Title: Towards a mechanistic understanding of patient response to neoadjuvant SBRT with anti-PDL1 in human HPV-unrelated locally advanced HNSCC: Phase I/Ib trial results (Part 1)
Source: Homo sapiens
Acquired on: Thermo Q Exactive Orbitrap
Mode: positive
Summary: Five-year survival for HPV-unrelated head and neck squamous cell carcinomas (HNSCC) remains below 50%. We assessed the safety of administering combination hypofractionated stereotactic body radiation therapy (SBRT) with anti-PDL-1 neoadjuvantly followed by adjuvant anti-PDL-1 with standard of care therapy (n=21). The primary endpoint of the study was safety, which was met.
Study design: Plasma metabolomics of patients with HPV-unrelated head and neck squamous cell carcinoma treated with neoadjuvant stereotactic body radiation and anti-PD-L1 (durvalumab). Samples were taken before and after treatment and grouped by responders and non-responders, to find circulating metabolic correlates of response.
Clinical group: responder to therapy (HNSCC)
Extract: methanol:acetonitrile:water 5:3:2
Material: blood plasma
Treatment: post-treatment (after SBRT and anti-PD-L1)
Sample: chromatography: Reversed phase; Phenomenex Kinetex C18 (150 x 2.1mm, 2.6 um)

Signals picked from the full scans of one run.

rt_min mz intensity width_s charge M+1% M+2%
3.59 89.071 3.7e4 26 - - -
3.59 259.130 3.5e4 16 - - -
3.59 206.067 3.4e4 18 - - -
3.59 137.095 3.4e4 23 - - -
3.59 169.108 3.3e4 17 - - -
3.59 239.104 3.2e4 16 - - -
3.59 611.166 3.0e4 6 - - -
3.59 108.064 2.9e4 31 - - -
3.59 135.092 2.4e4 2 - - -
3.59 97.072 2.1e4 5 - - -
3.59 170.096 2.1e4 2 - - -
3.59 72.058 2.0e4 5 - - -
3.59 221.103 1.9e4 4 - - -
3.59 109.102 1.9e4 2 - - -
3.60 84.056 3.5e5 11 - - -
3.60 111.056 3.2e5 14 - - -
3.60 126.066 3.0e5 34 - - -
3.60 218.103 2.8e5 25 1 15 -
3.60 200.093 2.5e5 25 1 10 -
3.60 147.066 2.5e5 25 - - -
3.60 202.108 2.2e5 25 - - -
3.60 127.087 2.1e5 31 - - -
3.60 123.079 1.8e5 23 - - -
3.60 141.066 1.7e5 35 - - -
3.60 193.108 1.7e5 32 - - -
3.60 174.090 1.6e5 27 - - -
3.60 191.092 1.6e5 23 - - -
3.60 206.103 1.5e5 10 - - -
3.60 136.050 1.5e5 34 - - -
3.60 176.093 1.4e5 26 - - -
3.60 195.087 1.3e5 34 - - -
3.60 73.040 1.3e5 30 - - -
3.60 445.119 1.2e5 33 1 38 -
3.60 151.074 1.2e5 33 - - -
3.60 181.072 1.2e5 14 - - -
3.60 168.077 1.2e5 32 - - -
3.60 109.040 1.2e5 15 - - -
3.60 205.108 1.1e5 33 - - -
3.60 204.088 1.1e5 10 - - -
3.60 180.077 1.1e5 34 - - -
3.60 519.138 1.0e5 35 - - -
3.60 133.051 1.0e5 24 - - -
3.60 180.100 9.8e4 15 - - -
3.60 162.090 9.7e4 22 - - -
3.60 190.108 9.5e4 22 - - -
3.60 153.077 9.4e4 10 - - -
3.60 214.108 8.8e4 14 - - -
3.60 139.050 8.0e4 29 - - -
3.60 355.069 7.3e4 34 - - -
3.60 155.093 7.0e4 34 - - -
3.60 145.061 6.9e4 28 - - -
3.60 463.130 6.7e4 35 1 33 -
3.60 137.058 6.6e4 25 - - -
3.60 170.092 6.1e4 27 - - -
3.60 207.124 6.0e4 10 - - -
3.60 225.098 5.8e4 10 - - -
3.60 171.149 5.7e4 44 - - -
3.60 79.042 5.4e4 14 - - -
3.60 227.104 5.3e4 14 - - -
3.60 147.079 5.2e4 22 - - -
3.60 216.088 5.1e4 8 - - -
3.60 241.119 4.6e4 11 - - -
3.60 179.056 4.5e4 10 - - -
3.60 209.103 4.3e4 16 - - -
3.60 126.079 4.3e4 14 - - -
3.60 189.101 3.7e4 7 - - -
3.60 180.113 3.7e4 3 - - -
3.60 107.048 3.7e4 11 - - -
3.60 114.068 3.6e4 24 - - -
3.60 155.069 3.6e4 14 - - -
3.60 155.081 3.5e4 32 - - -
3.60 112.076 3.3e4 29 - - -
3.60 234.098 3.2e4 27 - - -
3.60 298.082 2.9e4 5 - - -
3.60 668.175 2.9e4 31 - - -
3.60 243.099 2.9e4 22 - - -
3.60 114.079 2.9e4 12 - - -
3.60 269.211 2.3e4 2 - - -
3.60 102.067 5.4e4 12 - - -
3.60 130.086 4.1e4 41 - - -
3.60 138.055 2.5e4 5 - - -
3.61 554.175 3.1e4 6 - - -
3.61 243.135 2.4e4 7 - - -
3.61 299.258 2.1e4 4 - - -
3.61 67.030 6.0e4 23 - - -
3.62 144.102 4.0e4 21 - - -
3.62 255.231 3.7e4 28 - - -
3.63 86.061 1.8e5 23 - - -
3.63 127.050 1.2e5 31 - - -
3.63 156.040 1.1e5 7 - - -
3.63 75.064 4.9e4 11 - - -
3.63 75.032 4.6e4 4 - - -
3.63 143.045 3.7e4 27 - - -
3.63 119.082 3.5e4 16 - - -
3.63 118.069 3.4e4 23 - - -
3.63 116.054 2.5e4 4 - - -
3.63 112.051 2.5e5 26 - - -
3.63 98.048 2.4e5 24 - - -
3.63 82.053 2.1e5 24 - - -
3.63 82.066 1.8e5 24 - - -
3.63 141.079 1.1e5 14 - - -
3.63 139.061 8.8e4 23 - - -
3.63 106.040 8.2e4 21 - - -
3.63 162.085 7.7e4 25 - - -
3.63 130.061 6.0e4 7 - - -
3.63 82.029 5.9e4 22 - - -
3.63 168.040 5.8e4 27 - - -
3.63 128.045 5.6e4 13 - - -
3.63 180.090 5.4e4 11 - - -
3.63 169.072 4.6e4 16 - - -
3.63 158.056 4.1e4 13 - - -
3.63 142.110 3.9e4 11 - - -
3.63 164.069 3.4e4 13 - - -
3.63 164.056 2.4e4 5 - - -
3.63 178.117 2.3e4 11 - - -
3.64 197.103 3.4e5 35 1 10 -
3.64 165.077 3.2e5 26 - - -
3.64 135.066 3.1e5 31 - - -
3.64 94.053 2.8e5 24 - - -
3.64 139.074 2.8e5 35 - - -
3.64 153.090 2.6e5 34 - - -
3.64 167.093 2.5e5 30 - - -
3.64 176.105 1.9e5 29 - - -
3.64 125.082 1.6e5 36 - - -
3.64 188.093 1.4e5 25 - - -
3.64 105.045 1.4e5 12 - - -
3.64 79.030 1.3e5 11 - - -
3.64 178.085 1.3e5 24 - - -
3.64 132.056 1.2e5 26 - - -
3.64 220.119 1.1e5 25 - - -
3.64 146.071 1.0e5 13 - - -
3.64 149.095 9.5e4 14 - - -
3.64 193.072 8.3e4 12 - - -
3.64 187.097 8.0e4 31 - - -
3.64 73.053 7.7e4 22 - - -
3.64 136.074 6.5e4 11 - - -
3.64 170.056 6.0e4 10 - - -
3.64 140.058 5.6e4 10 - - -
3.64 224.062 5.4e4 8 - - -
3.64 109.064 5.3e4 23 - - -
3.64 141.053 5.1e4 13 - - -
3.64 183.087 5.0e4 31 - - -
3.64 86.037 4.5e4 8 - - -
3.64 176.101 3.9e4 15 - - -
3.64 186.087 3.8e4 22 - - -
3.64 168.113 3.8e4 27 - - -
3.64 222.098 3.1e4 23 - - -
3.64 669.173 2.1e4 4 - - -
3.64 159.113 2.0e4 8 - - -
3.64 84.058 3.2e5 11 - - -
3.64 112.063 2.9e5 24 - - -
3.64 114.066 2.9e5 48 - - -
3.64 150.066 2.6e5 34 - - -
3.64 97.040 2.4e5 13 - - -
3.64 140.045 2.3e5 15 - - -
3.64 142.061 2.2e5 30 - - -
3.64 156.077 2.1e5 34 - - -
3.64 123.067 2.1e5 26 - - -
3.64 74.048 2.0e5 23 - - -
3.64 102.055 1.8e5 23 - - -
3.64 92.035 1.7e5 7 - - -
3.64 129.066 1.7e5 30 - - -
3.64 154.061 1.7e5 25 - - -
3.64 137.046 1.2e5 49 - - -
3.64 117.030 1.2e5 5 - - -
3.64 111.079 1.2e5 32 - - -
3.64 88.040 1.0e5 11 - - -
3.64 133.061 9.3e4 22 - - -
3.64 181.108 9.2e4 13 - - -
3.64 108.069 9.1e4 12 - - -
3.64 131.045 8.3e4 5 - - -
3.64 82.042 8.2e4 11 - - -
3.64 126.030 7.0e4 11 - - -
3.64 157.061 7.0e4 30 - - -
3.64 139.087 6.9e4 35 - - -
3.64 153.085 6.4e4 11 - - -
3.64 207.087 6.4e4 12 - - -
3.64 114.055 6.0e4 33 - - -
3.64 158.092 6.0e4 11 - - -
3.64 116.058 5.4e4 11 - - -
3.64 220.083 5.3e4 10 - - -
3.64 94.066 4.9e4 21 - - -
3.64 215.104 4.8e4 12 - - -
3.64 66.035 4.7e4 26 - - -
3.64 70.030 4.6e4 22 - - -
3.64 167.056 4.4e4 9 - - -
3.64 106.050 4.2e4 6 - - -
3.64 148.074 4.1e4 11 - - -
3.64 86.072 3.8e4 25 - - -
3.64 123.043 3.7e4 23 - - -
3.64 447.116 3.5e4 7 - - -
3.64 203.092 3.4e4 26 - - -
3.64 178.072 3.4e4 13 - - -
3.64 157.097 3.2e4 15 - - -
3.64 155.056 3.0e4 24 - - -
3.64 211.119 2.9e4 4 - - -
3.64 148.050 2.8e4 25 - - -
3.64 164.095 2.8e4 13 - - -
3.64 464.130 2.6e4 6 - - -
3.64 118.040 2.5e4 5 - - -
3.65 138.102 2.7e5 23 - - -
3.65 165.113 1.8e5 21 - - -
3.65 115.087 1.4e5 27 - - -
3.65 123.092 9.3e4 26 - - -
3.65 139.098 7.3e4 26 - - -
3.65 162.102 6.6e4 13 - - -
3.65 116.082 6.5e4 16 - - -
3.65 117.022 6.4e4 9 - - -
3.65 77.043 5.9e4 7 - - -
3.65 155.118 4.2e4 26 - - -
3.65 104.071 4.1e4 14 - - -
3.65 138.995 4.0e4 7 - - -
3.65 156.113 3.4e4 12 - - -
3.65 194.104 2.5e4 3 - - -
3.65 212.093 2.2e4 3 - - -
3.65 192.124 6.7e4 6 - - -
3.65 125.084 5.4e4 21 - - -
3.65 158.071 2.5e4 3 - - -
3.65 628.193 2.2e4 3 - - -
3.65 185.082 2.0e4 4 - - -
3.66 150.102 1.7e5 26 - - -
3.66 129.102 6.8e4 2 - - -
3.66 133.076 3.6e4 23 - - -
3.66 166.134 3.1e4 12 - - -
3.66 130.097 2.7e4 3 - - -
3.67 136.062 2.2e5 46 - - -
3.67 177.113 2.0e5 23 - - -
3.67 122.059 8.9e4 12 - - -
3.67 182.092 7.9e4 28 - - -
3.67 667.175 4.8e4 29 - - -
3.67 118.065 3.7e4 30 - - -
3.67 106.053 3.7e4 11 - - -
3.67 166.080 3.0e4 24 - - -
3.67 208.119 1.8e4 4 - - -
3.67 299.258 1.7e4 1 - - -
3.67 153.113 2.5e5 6 - - -
3.67 113.108 2.4e5 6 - - -
3.67 99.092 2.3e5 18 - - -
3.67 88.076 1.4e5 31 - - -
3.67 125.107 1.3e5 6 - - -
3.67 152.118 1.3e5 11 - - -
3.67 167.129 1.2e5 17 - - -
3.67 155.129 1.2e5 6 - - -
3.67 154.134 6.1e4 8 - - -
3.67 194.140 5.9e4 6 - - -
3.67 139.123 5.0e4 5 - - -
3.67 181.145 4.6e4 5 - - -
3.67 103.087 4.4e4 8 - - -
3.67 180.124 3.9e4 6 - - -
3.67 142.134 3.8e4 5 - - -
3.67 122.097 3.4e4 4 - - -
3.67 137.107 3.3e4 5 - - -
3.67 127.123 3.0e4 17 - - -
3.67 152.101 2.6e4 8 - - -
3.67 96.081 2.4e4 6 - - -
3.67 199.180 2.2e4 4 - - -
3.68 140.118 1.3e5 6 - - -
3.69 197.067 4.4e4 10 - - -
3.69 73.049 3.6e4 16 - - -
3.69 202.072 3.5e4 26 - - -
3.69 208.083 2.9e4 9 - - -
3.69 297.242 1.9e4 3 - - -
3.69 128.082 9.5e4 31 - - -
3.69 172.071 8.4e4 25 - - -
3.69 100.053 4.0e4 13 - - -
3.69 70.041 3.9e4 15 - - -
3.69 208.957 3.0e4 8 - - -
3.69 127.061 2.7e4 5 - - -
3.69 172.956 2.2e4 4 - - -
3.69 356.069 1.7e4 4 - - -
3.70 70.066 2.1e5 9 - - -
3.70 73.077 4.1e4 26 - - -
3.70 374.098 2.2e4 3 - - -
3.70 72.082 1.2e5 23 - - -
3.70 101.108 8.3e4 8 - - -
3.70 138.085 5.3e4 35 - - -
3.70 150.085 3.5e4 26 - - -
3.70 298.082 2.2e4 5 - - -
3.71 231.099 2.6e4 3 - - -
3.71 243.135 1.7e4 3 - - -
3.72 104.107 3.6e5 1 - - -
3.72 80.949 2.1e5 10 - - -
3.72 82.946 6.7e4 10 - - -
3.72 338.341 6.0e4 3 - - -
3.72 239.118 5.1e4 17 - - -
3.72 121.975 3.0e4 1 - - -
3.72 254.247 2.7e4 5 - - -
3.72 628.193 2.6e4 2 - - -
3.72 173.078 2.6e4 7 - - -
3.72 840.525 2.5e4 4 - - -
3.72 236.998 2.1e4 4 - - -
3.72 206.067 1.9e4 3 - - -
3.73 97.053 4.2e4 2 - - -
3.75 247.096 1.1e4 2 - - -
3.77 89.069 1.9e5 6 - - -
3.77 804.550 1.2e5 3 - - -
3.77 158.964 1.0e5 2 - - -
3.77 216.922 7.5e4 2 - - -
3.77 828.551 3.4e4 4 - - -
3.77 796.581 3.2e4 3 1 50 -
3.77 850.552 2.3e4 2 - - -
3.77 771.571 1.5e4 2 - - -
3.77 866.540 1.2e4 2 - - -
3.77 795.572 1.1e4 2 - - -
3.77 554.175 8.8e3 2 - - -
3.78 90.977 3.0e5 2 - - -
3.78 226.951 1.6e5 1 - - -
3.78 96.922 3.2e4 8 - - -
3.78 88.113 9.9e4 2 - - -
3.79 105.043 3.4e5 4 - - -
3.79 130.159 1.5e5 1 - - -
3.79 173.067 7.4e4 2 - - -
3.79 75.101 5.3e4 2 - - -
3.79 217.104 4.2e4 17 - - -
3.79 182.962 1.9e5 21 - - -
3.79 69.994 1.7e5 7 - - -
3.79 115.557 1.1e5 4 - - -
3.79 130.035 7.4e4 2 - - -
3.79 115.060 7.3e4 1 - - -
3.79 202.509 6.4e4 1 - - -
3.80 104.031 3.3e5 3 - - -
3.80 410.761 3.3e5 2 2 46 -
3.80 181.988 3.1e5 2 - - -
3.80 224.988 3.0e5 2 - - -
3.80 98.962 2.9e5 5 - - -
3.80 182.022 2.9e5 2 - - -
3.80 180.044 2.9e5 8 - - -
3.80 732.553 2.9e5 5 1 48 -
3.80 143.981 2.9e5 5 - - -
3.80 185.983 2.6e5 2 - - -
3.80 124.544 2.6e5 3 - - -
3.80 412.777 2.5e5 3 2 34 -
3.80 102.533 2.5e5 3 - - -
3.80 780.552 2.3e5 5 1 57 -
3.80 756.553 2.3e5 2 - - -
3.80 91.006 2.2e5 5 - - -
3.80 354.931 2.2e5 2 - - -
3.80 134.530 2.1e5 4 - - -
3.80 132.032 2.0e5 4 - - -
3.80 87.510 2.0e5 4 - - -
3.80 271.658 1.9e5 2 - - -
3.80 208.015 1.9e5 2 - - -
3.80 191.014 1.8e5 4 - - -
3.80 408.257 1.8e5 5 2 55 -
3.80 221.994 1.7e5 2 - - -
3.80 288.160 1.7e5 4 - - -
3.80 398.761 1.6e5 2 - - -
3.80 110.009 1.6e5 6 - - -
3.80 188.978 1.5e5 4 - - -
3.80 317.659 1.5e5 4 - - -
3.80 406.747 1.5e5 5 - - -
3.80 140.986 1.4e5 5 - - -
3.80 419.249 1.4e5 4 - - -
3.80 131.023 1.3e5 4 - - -
3.80 165.991 1.3e5 5 - - -
3.80 302.176 1.3e5 6 - - -
3.80 331.675 1.2e5 5 - - -
3.80 518.321 1.2e5 5 - - -
3.80 82.023 1.2e5 5 - - -
3.80 193.504 1.2e5 4 - - -
3.80 150.988 1.2e5 6 - - -
3.80 100.957 1.2e5 4 - - -
3.80 142.991 1.2e5 5 - - -
3.80 143.959 1.2e5 6 - - -
3.80 207.501 1.1e5 6 - - -
3.80 422.761 1.1e5 1 - - -
3.80 142.984 1.1e5 5 - - -
3.80 103.032 1.0e5 5 - - -
3.80 171.959 1.0e5 5 - - -
3.80 92.504 9.5e4 7 - - -
3.80 400.763 9.2e4 3 - - -
3.80 118.028 9.2e4 5 - - -
3.80 297.146 9.2e4 1 - - -
3.80 200.995 9.1e4 1 - - -
3.80 70.992 8.3e4 7 - - -
3.80 92.007 8.2e4 2 - - -
3.80 415.262 8.0e4 4 - - -
3.80 211.010 7.8e4 1 - - -
3.80 759.635 7.7e4 2 - - -
3.80 156.984 7.5e4 1 - - -
3.80 380.209 7.2e4 1 - - -
3.80 414.763 6.6e4 2 - - -
3.80 123.545 6.2e4 2 - - -
3.80 90.009 1.7e5 3 - - -
3.80 108.523 1.3e5 5 - - -
3.80 811.667 1.2e5 4 - - -
3.80 729.589 9.6e4 4 - - -
3.80 800.614 8.2e4 2 - - -
3.80 766.573 7.9e4 4 - - -
3.80 78.000 7.5e4 2 - - -
3.81 138.055 2.7e5 1 - - -
3.81 112.518 2.3e5 4 - - -
3.81 152.047 8.4e4 3 - - -
3.81 195.020 8.3e4 12 - - -
3.81 768.552 8.3e4 3 - - -
3.81 125.000 8.2e4 4 - - -
3.81 108.525 7.9e4 10 - - -
3.81 89.009 2.5e5 5 - - -
3.81 85.085 1.6e5 11 - - -
3.81 689.558 1.4e5 4 1 43 -
